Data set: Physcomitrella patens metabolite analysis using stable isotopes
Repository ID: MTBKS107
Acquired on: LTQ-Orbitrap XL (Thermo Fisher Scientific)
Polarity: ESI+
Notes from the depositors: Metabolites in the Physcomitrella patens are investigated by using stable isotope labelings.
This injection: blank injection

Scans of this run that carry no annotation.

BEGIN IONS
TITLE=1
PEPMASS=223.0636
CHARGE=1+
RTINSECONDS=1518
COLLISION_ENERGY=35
182.998 19
207.256 10
208.075 100
210.146 8
END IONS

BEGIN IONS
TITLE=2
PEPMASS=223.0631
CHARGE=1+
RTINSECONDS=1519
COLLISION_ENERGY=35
207.060 100
208.086 20
209.069 10
END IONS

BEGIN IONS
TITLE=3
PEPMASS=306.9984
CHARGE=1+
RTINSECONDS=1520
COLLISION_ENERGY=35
265.945 100
283.534 9
END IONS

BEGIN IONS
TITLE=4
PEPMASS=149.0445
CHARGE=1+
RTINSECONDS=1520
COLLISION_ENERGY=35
133.003 100
END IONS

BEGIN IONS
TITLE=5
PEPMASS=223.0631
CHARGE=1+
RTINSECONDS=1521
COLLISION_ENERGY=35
182.976 19
207.023 6
208.046 100
210.129 10
END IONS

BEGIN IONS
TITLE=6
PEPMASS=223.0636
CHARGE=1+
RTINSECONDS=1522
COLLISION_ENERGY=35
183.045 4
207.038 100
208.107 20
209.084 10
END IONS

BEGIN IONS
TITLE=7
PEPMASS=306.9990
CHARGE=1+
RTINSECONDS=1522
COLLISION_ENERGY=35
265.908 100
END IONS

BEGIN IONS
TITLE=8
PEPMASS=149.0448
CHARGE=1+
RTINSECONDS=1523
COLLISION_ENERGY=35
133.059 100
END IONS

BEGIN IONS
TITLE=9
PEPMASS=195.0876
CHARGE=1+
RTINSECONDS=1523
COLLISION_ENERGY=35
138.083 32
139.089 100
154.963 93
178.088 4
END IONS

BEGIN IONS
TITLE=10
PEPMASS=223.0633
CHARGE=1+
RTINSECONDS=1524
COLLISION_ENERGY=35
183.096 4
207.051 100
208.066 21
209.120 11
END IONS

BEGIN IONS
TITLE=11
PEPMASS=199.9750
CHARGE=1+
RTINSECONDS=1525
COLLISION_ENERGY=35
74.080 6
159.016 100
END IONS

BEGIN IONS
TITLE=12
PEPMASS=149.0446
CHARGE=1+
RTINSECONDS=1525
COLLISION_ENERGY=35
133.067 100
END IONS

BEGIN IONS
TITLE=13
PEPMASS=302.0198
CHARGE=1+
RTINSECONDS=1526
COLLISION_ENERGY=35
260.906 100
END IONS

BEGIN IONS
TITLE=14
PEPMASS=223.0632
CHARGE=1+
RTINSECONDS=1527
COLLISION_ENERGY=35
207.098 100
208.102 19
209.086 10
END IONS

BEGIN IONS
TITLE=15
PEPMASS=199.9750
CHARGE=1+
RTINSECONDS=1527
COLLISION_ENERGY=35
158.967 100
END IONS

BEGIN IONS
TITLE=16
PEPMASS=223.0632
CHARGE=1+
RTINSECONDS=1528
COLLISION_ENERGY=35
182.959 19
207.104 8
208.092 100
210.093 10
END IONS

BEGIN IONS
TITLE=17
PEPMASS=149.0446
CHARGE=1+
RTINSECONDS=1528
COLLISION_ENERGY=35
133.004 100
END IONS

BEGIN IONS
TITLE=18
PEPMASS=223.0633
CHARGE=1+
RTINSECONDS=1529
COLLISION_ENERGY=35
183.010 4
207.085 100
208.059 20
209.073 10
END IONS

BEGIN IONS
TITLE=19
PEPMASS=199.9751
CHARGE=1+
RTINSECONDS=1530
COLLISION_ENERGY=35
74.059 6
159.019 100
END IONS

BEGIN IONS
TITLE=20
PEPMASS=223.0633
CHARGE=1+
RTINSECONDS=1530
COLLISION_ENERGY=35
182.933 19
207.261 9
208.068 100
210.009 9
END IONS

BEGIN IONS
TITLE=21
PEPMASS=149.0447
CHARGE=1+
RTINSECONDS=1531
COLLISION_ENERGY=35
121.155 4
133.016 100
END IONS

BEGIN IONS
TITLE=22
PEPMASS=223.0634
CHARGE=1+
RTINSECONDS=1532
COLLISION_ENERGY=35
183.113 4
207.045 100
208.114 20
209.105 11
END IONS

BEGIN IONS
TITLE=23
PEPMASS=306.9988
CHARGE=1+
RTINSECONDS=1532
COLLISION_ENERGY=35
265.854 100
END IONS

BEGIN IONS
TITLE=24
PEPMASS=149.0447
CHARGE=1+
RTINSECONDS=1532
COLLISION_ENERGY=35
133.000 100
END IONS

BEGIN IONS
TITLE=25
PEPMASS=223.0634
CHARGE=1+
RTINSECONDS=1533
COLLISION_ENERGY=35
182.951 18
208.100 100
210.051 10
END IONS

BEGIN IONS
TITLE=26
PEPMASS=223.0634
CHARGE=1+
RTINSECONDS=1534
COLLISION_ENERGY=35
182.962 4
207.139 100
208.139 19
209.055 10
END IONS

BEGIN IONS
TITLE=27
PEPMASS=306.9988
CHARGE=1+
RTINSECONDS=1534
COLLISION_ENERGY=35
265.894 100
END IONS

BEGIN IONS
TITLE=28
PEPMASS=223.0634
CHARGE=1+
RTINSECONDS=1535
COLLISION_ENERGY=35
183.066 18
207.163 9
208.082 100
210.028 11
END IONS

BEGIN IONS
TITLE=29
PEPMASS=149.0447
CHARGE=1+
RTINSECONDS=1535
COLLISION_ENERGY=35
133.001 100
END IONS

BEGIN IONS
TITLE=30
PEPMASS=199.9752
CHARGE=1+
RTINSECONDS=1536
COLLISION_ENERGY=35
158.988 100
END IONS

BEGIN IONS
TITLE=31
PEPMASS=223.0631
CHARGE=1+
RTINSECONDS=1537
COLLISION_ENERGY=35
182.941 4
207.111 100
208.094 18
209.045 10
END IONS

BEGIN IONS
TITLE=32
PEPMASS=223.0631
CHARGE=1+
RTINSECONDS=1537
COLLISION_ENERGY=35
183.002 18
207.243 9
208.130 100
210.144 10
END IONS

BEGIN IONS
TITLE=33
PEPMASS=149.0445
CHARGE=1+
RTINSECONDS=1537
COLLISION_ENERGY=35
133.026 100
END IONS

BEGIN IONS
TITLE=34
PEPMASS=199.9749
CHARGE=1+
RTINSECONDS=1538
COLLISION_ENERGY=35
159.009 100
END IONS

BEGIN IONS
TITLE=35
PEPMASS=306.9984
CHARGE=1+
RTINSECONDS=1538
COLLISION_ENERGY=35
265.924 100
END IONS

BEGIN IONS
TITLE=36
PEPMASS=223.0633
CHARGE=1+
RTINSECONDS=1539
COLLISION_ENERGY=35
207.119 100
208.086 18
209.026 10
END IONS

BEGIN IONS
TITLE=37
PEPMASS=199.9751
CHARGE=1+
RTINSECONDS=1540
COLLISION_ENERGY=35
159.049 100
END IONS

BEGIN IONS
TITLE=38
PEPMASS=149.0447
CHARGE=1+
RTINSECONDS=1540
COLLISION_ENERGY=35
133.024 100
END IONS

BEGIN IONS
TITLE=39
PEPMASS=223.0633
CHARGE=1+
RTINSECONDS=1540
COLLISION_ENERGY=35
182.969 17
208.046 100
210.030 10
END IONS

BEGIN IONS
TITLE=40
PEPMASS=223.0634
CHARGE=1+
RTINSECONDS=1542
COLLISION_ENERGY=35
182.951 4
207.102 100
208.124 19
209.083 10
END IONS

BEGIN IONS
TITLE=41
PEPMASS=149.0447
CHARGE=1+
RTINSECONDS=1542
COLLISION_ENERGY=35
133.065 100
END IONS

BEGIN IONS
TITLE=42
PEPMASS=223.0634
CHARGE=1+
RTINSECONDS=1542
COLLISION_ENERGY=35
183.092 16
208.104 100
210.127 11
END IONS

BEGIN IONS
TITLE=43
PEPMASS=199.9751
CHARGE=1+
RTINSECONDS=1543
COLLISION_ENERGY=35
74.148 7
158.959 100
END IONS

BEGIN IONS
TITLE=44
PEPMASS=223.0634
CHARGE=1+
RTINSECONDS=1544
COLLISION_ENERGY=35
207.108 100
208.086 18
209.065 10
END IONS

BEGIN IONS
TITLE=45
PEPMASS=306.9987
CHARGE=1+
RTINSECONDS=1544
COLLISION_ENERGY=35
266.006 100
END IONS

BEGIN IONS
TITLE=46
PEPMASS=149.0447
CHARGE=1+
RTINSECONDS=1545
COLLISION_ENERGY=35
133.097 100
END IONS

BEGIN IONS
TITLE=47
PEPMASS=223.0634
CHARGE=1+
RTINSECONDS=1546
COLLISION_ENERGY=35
183.029 16
207.088 8
208.128 100
210.035 11
END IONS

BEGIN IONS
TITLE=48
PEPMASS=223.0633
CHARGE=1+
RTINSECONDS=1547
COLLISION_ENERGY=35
207.111 100
208.130 21
209.084 10
END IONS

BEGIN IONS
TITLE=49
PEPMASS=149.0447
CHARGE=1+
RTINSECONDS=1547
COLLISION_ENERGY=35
133.067 100
END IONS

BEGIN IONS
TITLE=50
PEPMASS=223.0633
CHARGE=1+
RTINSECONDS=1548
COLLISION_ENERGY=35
182.970 17
208.001 100
210.036 9
END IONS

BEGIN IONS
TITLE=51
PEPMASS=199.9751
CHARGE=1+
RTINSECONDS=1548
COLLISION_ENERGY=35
74.108 8
158.978 100
END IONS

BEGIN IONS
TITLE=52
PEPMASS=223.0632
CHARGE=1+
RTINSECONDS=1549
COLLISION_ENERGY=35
207.068 100
208.093 19
209.058 11
END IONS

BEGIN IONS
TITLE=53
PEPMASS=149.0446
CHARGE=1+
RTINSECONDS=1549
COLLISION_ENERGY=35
133.056 100
END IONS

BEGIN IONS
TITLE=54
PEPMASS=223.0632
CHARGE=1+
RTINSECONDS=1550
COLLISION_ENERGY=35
182.958 18
207.199 8
208.132 100
210.089 10
END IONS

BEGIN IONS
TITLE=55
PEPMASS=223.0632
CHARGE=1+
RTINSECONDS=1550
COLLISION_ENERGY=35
184.036 4
209.036 100
211.002 10
END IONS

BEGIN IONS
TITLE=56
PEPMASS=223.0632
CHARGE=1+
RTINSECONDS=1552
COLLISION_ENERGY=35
207.114 100
208.070 18
209.037 11
END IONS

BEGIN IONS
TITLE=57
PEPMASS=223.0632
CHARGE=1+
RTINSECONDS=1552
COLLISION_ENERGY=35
183.010 18
207.079 7
208.093 100
210.095 10
END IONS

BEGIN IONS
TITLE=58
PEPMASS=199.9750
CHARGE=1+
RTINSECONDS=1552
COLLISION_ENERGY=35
158.917 100
END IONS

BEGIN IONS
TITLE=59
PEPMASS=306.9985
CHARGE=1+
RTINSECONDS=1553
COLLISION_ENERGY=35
265.893 100
283.713 7
END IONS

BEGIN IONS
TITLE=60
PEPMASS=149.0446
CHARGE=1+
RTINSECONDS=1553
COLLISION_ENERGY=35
121.196 4
133.042 100
END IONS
